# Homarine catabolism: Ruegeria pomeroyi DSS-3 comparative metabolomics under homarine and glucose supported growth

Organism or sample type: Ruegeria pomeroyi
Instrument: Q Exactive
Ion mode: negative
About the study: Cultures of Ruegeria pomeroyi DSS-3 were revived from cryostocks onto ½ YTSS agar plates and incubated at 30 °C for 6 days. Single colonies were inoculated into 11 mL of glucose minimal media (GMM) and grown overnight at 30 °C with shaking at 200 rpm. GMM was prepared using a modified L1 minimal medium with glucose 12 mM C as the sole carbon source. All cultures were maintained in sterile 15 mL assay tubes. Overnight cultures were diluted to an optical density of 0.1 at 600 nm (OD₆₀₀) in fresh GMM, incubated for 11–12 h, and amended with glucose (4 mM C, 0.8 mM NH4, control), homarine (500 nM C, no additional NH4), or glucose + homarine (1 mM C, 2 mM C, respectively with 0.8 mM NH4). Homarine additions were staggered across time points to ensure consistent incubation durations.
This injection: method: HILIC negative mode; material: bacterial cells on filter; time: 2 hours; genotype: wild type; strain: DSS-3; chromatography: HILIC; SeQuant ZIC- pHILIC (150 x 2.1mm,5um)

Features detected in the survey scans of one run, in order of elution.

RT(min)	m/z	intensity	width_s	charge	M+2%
10.40	186.0778	1.2e5	9	-	-
10.40	146.0714	1.2e5	6	-	-
10.40	144.0556	9.9e4	9	-	-
10.40	96.0554	7.1e4	34	-	-
10.40	161.0823	5.9e4	9	-	-
10.40	87.0188	5.7e4	26	-	-
10.40	115.0056	5.0e4	22	-	-
10.40	76.9901	4.9e4	16	-	-
10.40	116.0242	4.6e4	13	-	-
10.41	189.0874	1.5e5	10	-	-
10.41	82.0479	4.4e4	46	-	-
10.41	61.0041	4.2e4	8	-	-
10.43	288.1202	1.8e5	12	-	-
10.43	272.8833	6.8e4	66	-	-
10.45	202.0728	6.6e4	19	-	-
10.45	336.8984	4.5e4	14	-	-
10.45	134.0460	3.4e4	7	-	-
10.45	84.9894	3.4e4	13	-	-
10.48	65.9973	1.6e5	18	-	-
10.48	61.0267	4.7e4	11	-	-
10.48	125.8990	3.5e4	7	-	-
10.49	239.1398	5.3e4	33	-	-
10.49	150.0300	3.8e4	6	-	-
10.49	196.9027	3.4e4	9	-	-
10.51	194.9392	2.8e5	42	-	-
10.51	203.0556	1.8e5	10	-	-
10.51	227.2761	6.5e4	34	-	-
10.51	210.9133	6.0e4	11	-	-
10.51	72.0078	4.8e4	7	-	-
10.51	61.0089	4.7e4	9	-	-
10.51	156.9541	4.3e4	23	-	-
10.52	221.1543	4.6e4	15	-	-
10.54	193.0137	6.4e4	10	-	-
10.56	134.9720	9.7e4	50	-	-
10.56	156.9507	6.0e4	46	-	-
10.56	216.9215	4.1e4	15	-	-
10.56	169.0974	3.7e4	15	-	-
10.57	61.0204	7.6e4	20	-	-
10.57	127.0501	5.1e4	20	-	-
10.57	94.9963	3.3e4	10	-	-
10.59	157.0112	4.8e4	21	-	-
10.59	144.9745	3.6e4	9	-	-
10.60	237.0613	2.0e5	14	-	-
10.60	100.9843	1.4e5	94	-	-
10.60	284.2676	8.0e4	18	-	-
10.60	195.9052	6.5e4	82	-	-
10.60	149.0459	6.5e4	18	-	-
10.60	234.9322	6.0e4	22	-	-
10.60	61.0070	5.6e4	16	-	-
10.60	152.0456	4.6e4	8	-	-
10.60	473.2826	3.9e4	16	-	-
10.62	61.0010	2.2e5	11	-	-
10.62	212.9373	7.1e4	14	-	-
10.62	354.8659	4.7e4	15	-	-
10.64	213.0735	1.0e5	31	-	-
10.64	195.9387	4.6e4	16	-	-
10.65	136.9356	7.2e4	36	-	-
10.67	156.9432	2.4e5	74	-	-
10.67	312.8989	1.3e5	60	-	-
10.67	165.0772	5.5e4	7	-	-
10.67	129.0294	4.1e4	27	-	-
10.68	61.0006	3.1e5	50	-	-
10.70	332.8840	7.4e4	58	-	-
10.70	371.8683	6.5e4	32	-	-
10.70	61.0093	4.8e4	19	-	-
10.70	156.9954	3.4e4	8	-	-
10.72	145.0510	3.3e5	12	-	-
10.72	234.9213	1.9e5	41	-	-
10.72	90.0085	1.1e5	9	-	-
10.72	191.0556	9.0e4	9	-	-
10.72	146.0714	7.4e4	20	-	-
10.72	93.0081	6.7e4	17	-	-
10.72	134.0713	6.3e4	13	-	-
10.72	110.0428	4.8e4	13	-	-
10.72	190.0727	4.3e4	12	-	-
10.73	195.0504	1.1e5	14	-	-
10.75	233.9239	2.6e5	62	-	-
10.75	293.8911	1.2e5	25	-	-
10.75	214.0803	9.6e4	36	-	-
10.75	294.8882	9.3e4	56	-	-
10.75	252.9303	5.8e4	35	-	-
10.75	175.9535	5.5e4	49	-	-
10.75	354.8660	4.8e4	9	-	-
10.76	311.9016	1.8e5	61	-	-
10.76	150.9371	4.3e4	22	-	-
10.78	235.9533	1.7e5	81	-	-
10.78	173.0448	1.5e5	13	-	-
10.78	313.9310	1.2e5	61	-	-
10.78	372.8658	5.5e4	13	-	-
10.78	115.0057	5.5e4	37	-	-
10.80	61.0165	2.4e5	10	-	-
10.80	174.9610	1.4e5	57	-	-
10.80	180.9573	4.4e4	16	-	-
10.80	103.0388	4.1e4	15	-	-
10.80	239.1399	3.9e4	11	-	-
10.81	155.9460	3.1e5	59	-	-
10.81	61.0080	5.4e4	6	-	-
10.83	61.0029	9.3e4	22	-	-
10.83	140.9645	5.1e4	29	-	-
10.85	253.0564	8.1e4	13	-	-
10.86	61.0257	5.6e4	19	-	-
10.86	152.0456	3.8e4	18	-	-
10.88	72.9918	7.1e4	14	-	-
10.89	370.8686	2.1e5	44	-	-
10.89	61.0110	4.4e4	10	-	-
10.92	90.9701	2.1e5	27	-	-
10.92	134.9595	1.1e5	79	-	-
10.92	61.0199	9.3e4	19	-	-
10.92	141.0004	6.6e4	78	-	-
10.92	61.0043	6.0e4	13	-	-
10.92	353.0595	4.9e4	13	-	-
10.92	103.0388	3.9e4	5	-	-
10.96	61.0172	1.9e5	10	-	-
10.96	61.0358	1.1e5	27	-	-
10.96	108.9950	7.8e4	79	-	-
10.96	170.9960	5.0e4	45	-	-
10.99	96.0078	5.0e4	22	-	-
10.99	82.0479	4.1e4	15	-	-
11.00	145.0510	2.3e5	5	-	-
11.00	122.0347	8.8e4	10	-	-
11.00	144.0557	7.4e4	4	-	-
11.00	66.0085	7.1e4	9	-	-
11.00	207.0358	4.9e4	6	-	-
11.00	239.1399	4.6e4	20	-	-
11.00	187.0615	4.3e4	6	-	-
11.02	61.0164	1.9e5	9	-	-
11.02	313.1130	1.8e5	9	-	-
11.02	362.9909	4.3e4	7	-	-
11.02	129.0546	4.2e4	10	-	-
11.03	88.0391	2.5e5	8	-	-
11.03	341.0088	8.4e4	14	-	-
11.03	101.0708	5.4e4	7	-	-
11.03	185.0411	5.4e4	11	-	-
11.03	474.9818	4.1e4	11	-	-
11.03	117.0908	3.6e4	8	-	-
11.05	397.0042	2.7e5	11	1	-
11.05	146.0579	8.1e4	10	-	-
11.05	160.9534	3.4e4	8	-	-
11.06	167.0429	3.0e5	13	-	-
11.06	61.0142	1.3e5	12	-	-
11.06	378.9938	5.5e4	9	-	-
11.08	131.0451	8.7e4	8	-	-
11.08	82.9597	4.9e4	14	-	-
11.08	225.0340	4.1e4	9	-	-
11.08	429.0180	3.8e4	7	-	-
11.10	221.1544	3.4e4	11	-	-
11.11	145.0511	2.6e5	5	-	-
11.11	131.0353	1.7e5	11	-	-
11.11	157.0509	1.5e5	5	-	-
11.11	162.0664	7.9e4	13	-	-
11.11	61.0090	4.0e4	8	-	-
11.13	346.0558	2.4e5	18	-	-
11.13	294.8881	7.8e4	9	-	-
11.13	350.0440	6.2e4	11	-	-
11.14	161.0448	1.3e5	16	-	-
11.14	473.2830	4.9e4	16	-	-
11.16	373.0229	4.1e4	12	-	-
11.17	112.0392	8.8e4	15	-	-
11.17	156.9506	4.2e4	4	-	-
11.19	76.9901	6.4e4	48	-	-
11.20	103.0387	5.2e4	12	-	-
11.22	116.0342	5.9e4	19	-	-
11.22	61.0263	5.4e4	15	-	-
11.22	87.0187	4.8e4	38	-	-
11.23	150.0663	1.7e5	5	-	-
11.23	171.0667	1.5e5	20	-	-
11.23	540.0539	1.5e5	17	-	-
11.23	175.0614	1.2e5	7	-	-
11.23	147.0665	8.7e4	12	-	-
11.23	137.0346	7.5e4	5	-	-
11.23	341.9930	6.1e4	7	-	-
11.23	134.0712	5.8e4	5	-	-
11.25	115.0057	4.5e4	7	-	-
11.28	399.9852	7.3e4	6	-	-
11.30	93.0333	1.9e5	113	-	-
11.30	171.1381	7.7e4	15	-	-
11.30	210.0589	6.1e4	20	-	-
11.31	219.0982	6.6e4	9	-	-
11.33	98.9478	2.9e5	123	-	-
11.33	120.0556	2.1e5	24	-	-
11.33	215.0737	1.1e5	25	-	-
11.33	328.0586	8.5e4	13	-	-
11.33	322.0075	8.2e4	10	-	-
11.33	170.9960	6.8e4	13	-	-
11.34	91.0208	1.5e5	31	-	-
11.34	121.0396	1.1e5	10	-	-
11.36	145.0510	3.3e5	19	-	-
11.36	65.0132	2.5e5	7	-	-
11.36	92.0242	2.3e5	7	-	-
11.36	82.0398	2.3e5	12	-	-
11.36	157.0509	1.8e5	7	-	-
11.36	123.0552	1.6e5	10	-	-
11.36	110.0348	1.6e5	5	-	-
11.36	118.0399	1.6e5	11	-	-
11.36	61.0358	1.5e5	17	-	-
11.36	122.0348	1.5e5	7	-	-
11.36	107.0239	1.4e5	9	-	-
11.36	138.0662	1.3e5	10	-	-
11.36	177.0773	1.1e5	12	-	-
11.37	68.0129	2.8e5	22	-	-
